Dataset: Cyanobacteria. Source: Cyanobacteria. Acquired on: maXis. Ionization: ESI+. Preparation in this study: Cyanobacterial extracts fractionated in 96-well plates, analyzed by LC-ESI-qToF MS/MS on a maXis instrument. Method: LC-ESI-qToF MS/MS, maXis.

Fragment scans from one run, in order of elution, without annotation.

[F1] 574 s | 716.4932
mz: [362.924, 226.951, 713.447, 214.157, 220.935, 215.146, 443.257, 513.060, 460.990, 279.190, 702.854, 375.313, 714.557, 446.879, 524.878, 581.009, 671.759, 186.044, 263.119, 648.440, 698.426, 661.350, 694.125, 430.926, 653.879, 713.920, 442.917, 292.939]
intensity: [999, 976, 764, 658, 646, 623, 588, 588, 564, 553, 553, 541, 529, 517, 517, 517, 517, 505, 505, 505, 505, 494, 494, 482, 482, 482, 470, 458]

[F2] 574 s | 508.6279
mz: [506.267, 506.564, 186.892, 462.263, 303.904, 395.703, 256.293, 432.803, 306.892, 308.896, 334.311, 346.789, 503.982, 436.886, 295.875, 306.275, 360.992, 462.815, 296.300, 257.306, 240.264, 156.134, 292.067, 294.938, 427.149]
intensity: [999, 553, 317, 317, 253, 253, 247, 247, 242, 242, 242, 242, 242, 236, 226, 220, 220, 220, 215, 209, 204, 193, 193, 193, 188]

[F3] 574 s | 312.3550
mz: [310.313, 53.926, 192.125, 88.074, 184.893, 295.160, 275.201, 107.961, 257.877, 57.909, 226.956]
intensity: [999, 634, 608, 581, 567, 567, 540, 513, 486, 473, 473]

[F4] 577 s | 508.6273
mz: [506.270, 90.978, 192.109, 261.177, 370.975, 398.282, 306.891, 475.309, 226.951, 355.115, 455.326, 352.820, 284.298, 242.070, 271.321, 166.088, 506.542, 184.888, 440.150, 274.945, 428.773, 441.287, 284.332, 372.160, 225.084, 270.315, 373.159, 439.146]
intensity: [999, 816, 816, 788, 745, 732, 704, 704, 661, 661, 661, 619, 591, 577, 577, 563, 563, 549, 549, 535, 535, 535, 520, 520, 506, 492, 492, 450]

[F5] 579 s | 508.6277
mz: [506.563, 506.269, 240.910, 288.014, 193.108, 308.882, 333.286, 284.331, 306.892, 368.215, 123.115, 226.954, 270.313, 359.311, 442.110, 227.151, 426.130, 371.169, 439.144, 164.111, 148.077, 293.136, 493.552, 423.149, 466.999, 257.191]
intensity: [999, 635, 516, 474, 457, 415, 398, 389, 389, 381, 372, 372, 356, 356, 356, 347, 347, 330, 330, 322, 313, 313, 313, 305, 305, 296]

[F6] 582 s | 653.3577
mz: [565.282, 566.284, 226.955, 567.292, 479.245, 551.264, 620.900, 480.255, 562.248, 576.251, 437.211, 593.278, 650.921, 561.242, 582.310, 537.260, 584.391, 187.059, 651.487, 651.395, 373.196, 533.263, 379.846, 431.905, 583.388, 650.992, 238.147, 540.270]
intensity: [999, 973, 843, 723, 718, 650, 479, 432, 422, 390, 323, 318, 312, 302, 302, 286, 286, 281, 271, 265, 260, 255, 250, 239, 239, 239, 229, 229]

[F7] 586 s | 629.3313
mz: [627.233, 568.222, 220.934, 493.184, 329.222, 457.280, 554.191, 598.216, 159.095, 355.177, 500.462, 567.219, 626.823, 109.029, 598.376, 245.125, 357.202, 552.169, 505.090, 626.390, 226.950, 358.301, 425.892, 495.180, 578.852, 289.966, 492.261, 627.745]
intensity: [999, 683, 487, 470, 435, 410, 410, 410, 393, 393, 393, 367, 367, 359, 359, 350, 333, 333, 324, 324, 316, 316, 316, 316, 316, 307, 307, 307]

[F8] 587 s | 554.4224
mz: [417.740, 535.583, 185.128, 280.899, 552.392, 472.265, 552.320, 194.110, 467.171, 551.604, 543.881, 158.962, 249.148, 239.128, 524.847, 551.836, 168.045, 353.933, 420.880, 539.944, 337.978, 386.976, 357.142, 422.895, 425.243, 466.264, 491.343, 551.361]
intensity: [999, 700, 609, 563, 563, 540, 528, 517, 494, 494, 471, 459, 448, 436, 436, 436, 425, 425, 425, 425, 413, 413, 402, 402, 402, 402, 402, 402]

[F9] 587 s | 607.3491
mz: [547.271, 548.274, 461.230, 460.226, 519.244, 575.268, 505.227, 459.215, 578.249, 487.240, 520.243, 576.384, 445.207, 474.237, 604.408, 226.956, 506.222, 433.192, 579.250, 493.248, 549.277, 462.227, 518.228, 576.270, 492.206, 550.278, 506.259, 406.705]
intensity: [999, 487, 225, 208, 150, 147, 134, 115, 98, 97, 90, 88, 82, 80, 74, 72, 70, 69, 64, 59, 59, 57, 57, 57, 56, 56, 55, 53]

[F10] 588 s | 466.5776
mz: [368.379, 464.290, 242.285, 336.162, 321.270, 382.990, 386.158, 158.962, 378.145, 448.193, 226.954, 464.379]
intensity: [999, 880, 863, 863, 847, 779, 728, 711, 694, 677, 660, 457]

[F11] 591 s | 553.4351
mz: [550.902, 551.335, 550.629, 226.951, 349.191, 543.891, 492.559, 551.494, 205.048, 398.233, 550.872, 499.409, 302.179, 551.888, 378.082, 352.893, 265.179, 324.373, 285.228, 306.968, 158.964, 241.194, 482.246, 276.192, 418.874, 435.880, 505.323, 135.007]
intensity: [999, 813, 801, 650, 639, 627, 615, 615, 581, 569, 569, 557, 534, 534, 523, 511, 488, 476, 465, 465, 453, 453, 453, 441, 441, 430, 418, 407]

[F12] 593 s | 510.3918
mz: [508.579, 499.859, 508.264, 226.956, 507.339, 490.551, 496.824, 508.708, 423.318, 339.158, 373.708, 197.080, 301.181, 325.023, 500.353, 503.104, 508.808, 470.287, 193.084, 214.074, 399.116, 410.475, 453.790, 492.539, 507.806, 479.228, 285.303, 444.813]
intensity: [999, 88, 73, 64, 63, 55, 49, 49, 48, 44, 44, 43, 42, 41, 41, 41, 41, 40, 39, 39, 38, 38, 38, 38, 38, 37, 36, 36]

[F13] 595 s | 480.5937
mz: [372.049, 364.020, 420.241, 159.078, 415.473, 242.284, 414.103, 271.324, 284.332, 478.244, 192.098, 478.414, 276.941]
intensity: [999, 943, 848, 830, 830, 792, 792, 773, 754, 754, 735, 716, 679]

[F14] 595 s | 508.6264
mz: [506.266, 226.957, 281.066, 371.887, 195.138, 85.864, 493.562, 243.214, 504.481, 242.293, 398.806, 371.807, 271.314, 371.151, 446.330, 220.211, 496.874, 211.100, 256.315, 373.170, 506.566]
intensity: [999, 310, 276, 276, 266, 261, 246, 241, 241, 221, 217, 212, 192, 187, 187, 182, 182, 172, 172, 172, 148]

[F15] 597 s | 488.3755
mz: [351.200, 226.950, 485.300, 455.262, 477.339, 486.379, 133.088, 193.119, 284.819, 477.841, 314.239, 254.136, 376.194, 486.295, 485.797, 418.895, 406.172, 341.349, 353.122, 282.894, 321.291, 352.009, 421.894, 232.133, 423.899, 252.873, 418.989, 454.243]
intensity: [999, 797, 701, 576, 567, 567, 500, 490, 480, 480, 461, 442, 442, 432, 423, 413, 384, 374, 374, 365, 365, 355, 355, 346, 346, 336, 336, 336]

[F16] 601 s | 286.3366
mz: [284.293, 107.087, 266.289, 54.951, 243.878, 141.991, 220.935, 116.110, 169.097, 273.139, 180.068, 132.985, 219.102, 204.866]
intensity: [999, 396, 347, 293, 287, 256, 256, 238, 238, 238, 225, 219, 219, 213]

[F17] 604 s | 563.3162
mz: [535.269, 503.240, 362.929, 504.243, 406.219, 536.268, 430.912, 421.239, 226.950, 537.270, 265.115, 281.293, 498.915, 496.833, 158.964, 362.968, 477.230, 477.286, 356.912, 310.314, 544.462, 487.263, 560.578, 561.438, 319.179, 466.526, 561.264, 461.198]
intensity: [999, 808, 674, 623, 433, 427, 407, 350, 330, 319, 314, 304, 278, 263, 257, 257, 257, 257, 232, 221, 221, 216, 216, 216, 211, 211, 211, 206]

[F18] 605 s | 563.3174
mz: [226.949, 362.930, 430.915, 294.943, 535.264, 158.964, 476.226, 421.238, 406.208, 561.426, 507.276, 561.128, 424.891, 560.385, 362.828, 380.874, 323.349, 479.254, 282.325, 462.209, 307.112, 503.239, 357.884, 405.081, 448.244, 561.345, 203.885, 561.086]
intensity: [999, 848, 681, 550, 540, 285, 261, 235, 228, 228, 205, 198, 184, 181, 174, 174, 168, 168, 164, 161, 158, 158, 151, 151, 151, 151, 148, 144]

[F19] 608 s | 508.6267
mz: [506.570, 506.262, 226.949, 371.166, 158.966, 270.315, 288.929, 350.815, 256.268, 334.191, 356.905, 413.266, 489.748, 227.956, 292.013, 388.736, 499.360, 304.151, 320.860, 421.734, 492.553, 381.180, 410.468, 348.333, 442.156, 306.890, 457.842, 110.097]
intensity: [999, 920, 893, 879, 446, 413, 360, 360, 353, 353, 346, 346, 346, 340, 327, 300, 300, 293, 286, 286, 286, 273, 273, 266, 266, 260, 260, 253]

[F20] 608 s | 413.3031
mz: [410.471, 301.138, 411.477, 395.367, 371.168, 313.344, 315.298, 290.085, 356.075, 354.282, 133.983, 302.142, 332.154, 185.112, 273.228, 357.210, 372.157, 254.905, 338.315, 373.161, 411.300, 338.344, 347.190, 369.228, 158.831, 262.916, 345.916, 351.833]
intensity: [999, 538, 388, 274, 260, 251, 246, 242, 242, 237, 210, 210, 205, 201, 196, 192, 192, 182, 182, 182, 178, 164, 164, 164, 160, 160, 160, 160]

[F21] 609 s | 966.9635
mz: [494.566, 495.569, 495.298, 496.571, 496.299, 492.550, 226.955, 411.466, 342.703, 497.305, 363.940, 430.925, 498.027, 398.730, 422.879, 217.089, 864.298, 423.145, 686.446, 174.018, 184.882, 360.336, 573.341, 406.400, 493.557, 503.232, 509.726, 866.774]
intensity: [999, 426, 180, 93, 71, 39, 37, 30, 25, 22, 20, 20, 19, 19, 18, 18, 17, 17, 17, 16, 16, 16, 16, 16, 16, 16, 16, 16]

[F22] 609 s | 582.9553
mz: [226.948, 174.943, 227.962, 447.889, 409.253, 445.875, 311.160, 430.909, 243.142, 412.775, 446.872, 414.256, 283.252, 388.846, 324.950, 546.582, 581.356, 249.149]
intensity: [999, 906, 814, 814, 796, 759, 740, 740, 721, 721, 721, 703, 684, 684, 666, 666, 629, 610]

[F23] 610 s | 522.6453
mz: [270.316, 520.250, 520.583, 271.325, 500.353, 153.098, 474.326, 177.111, 362.192, 240.268, 288.917, 520.417, 413.933, 451.375, 253.889, 273.873, 513.017, 505.821, 520.331, 121.954, 187.089, 489.124, 519.379, 177.129, 221.977, 388.848, 413.277, 187.149]
intensity: [999, 442, 342, 276, 258, 241, 241, 237, 223, 215, 215, 210, 206, 201, 197, 197, 197, 193, 184, 180, 180, 180, 180, 175, 175, 175, 175, 171]

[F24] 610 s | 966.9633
mz: [494.565, 495.566, 495.298, 496.306, 496.570, 226.951, 497.311, 497.578, 629.288, 384.452, 519.110, 498.537, 630.288, 498.312, 748.445, 494.008, 886.502, 495.739, 477.574, 228.957, 491.879, 200.946, 414.018, 199.156, 325.213, 446.797, 502.858, 536.340]
intensity: [999, 480, 215, 75, 58, 50, 45, 37, 34, 26, 26, 25, 24, 24, 22, 22, 22, 21, 21, 20, 20, 19, 19, 18, 18, 18, 18, 18]

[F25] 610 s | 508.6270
mz: [256.298, 506.264, 439.775, 144.078, 282.162, 360.321, 506.551, 315.917, 464.518, 156.003, 256.260, 437.295, 453.777, 505.418, 274.031, 171.098, 239.790, 270.312, 493.562, 413.264, 505.331, 492.549]
intensity: [999, 933, 644, 618, 618, 618, 604, 565, 539, 526, 513, 500, 500, 500, 486, 460, 460, 420, 394, 381, 368, 342]

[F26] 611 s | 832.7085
mz: [495.302, 494.568, 496.305, 495.568, 226.957, 495.524, 497.307, 495.723, 496.582, 362.923, 432.916, 427.134, 628.875, 347.176, 360.324, 421.265, 536.768, 352.902, 425.048, 287.026, 373.047, 464.411, 474.240, 285.245, 426.719, 496.417, 184.072, 430.916]
intensity: [999, 396, 233, 220, 105, 66, 62, 50, 49, 47, 46, 45, 45, 44, 44, 43, 43, 43, 42, 40, 40, 40, 40, 39, 39, 39, 38, 38]

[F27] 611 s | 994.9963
mz: [522.595, 523.599, 226.951, 456.834, 520.580, 566.891, 524.604, 418.256, 583.883, 388.862, 525.634, 707.281, 720.451, 158.967, 197.069, 358.234, 634.886, 362.916, 496.298, 658.336, 265.167, 280.896, 720.066, 883.589, 185.104, 243.102, 473.309, 413.253]
intensity: [999, 628, 222, 133, 124, 107, 105, 92, 90, 87, 87, 85, 83, 81, 81, 81, 81, 79, 79, 79, 76, 76, 76, 76, 74, 74, 74, 72]

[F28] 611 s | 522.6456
mz: [270.313, 520.577, 451.374, 452.382, 303.115, 463.935, 204.909, 252.221, 383.442, 431.042, 362.325, 431.931, 464.479, 493.548, 519.251, 246.071, 456.830, 223.103, 347.309, 450.109, 389.840, 415.181, 520.660, 419.030, 245.310, 271.313, 453.377, 493.442]
intensity: [999, 717, 540, 475, 419, 403, 395, 395, 395, 387, 379, 371, 371, 371, 371, 363, 363, 354, 354, 354, 346, 346, 346, 338, 330, 330, 330, 330]

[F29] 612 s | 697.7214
mz: [360.322, 361.322, 226.951, 362.326, 430.912, 202.062, 158.962, 200.766, 601.600, 311.297, 496.431, 493.858, 566.892, 315.232, 286.305, 364.780, 523.591, 695.444, 251.069, 425.886, 588.508, 225.131, 294.946, 336.174, 365.986, 557.876, 651.410, 113.861]
intensity: [999, 414, 171, 152, 86, 66, 60, 60, 60, 54, 49, 48, 48, 47, 46, 46, 46, 46, 45, 44, 44, 43, 43, 43, 42, 42, 42, 41]

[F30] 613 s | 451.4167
mz: [413.268, 449.425, 311.357, 196.787, 226.947, 239.146, 363.792, 414.273, 168.061, 226.977, 316.798, 385.179, 323.235, 370.813, 123.117, 179.108, 100.134, 448.232, 184.898, 239.177, 448.784, 382.149, 382.838, 392.201, 423.301, 448.350, 289.682, 301.136]
intensity: [999, 982, 833, 783, 766, 766, 749, 749, 733, 733, 733, 733, 716, 716, 699, 699, 683, 683, 666, 666, 649, 616, 599, 599, 599, 599, 583, 583]
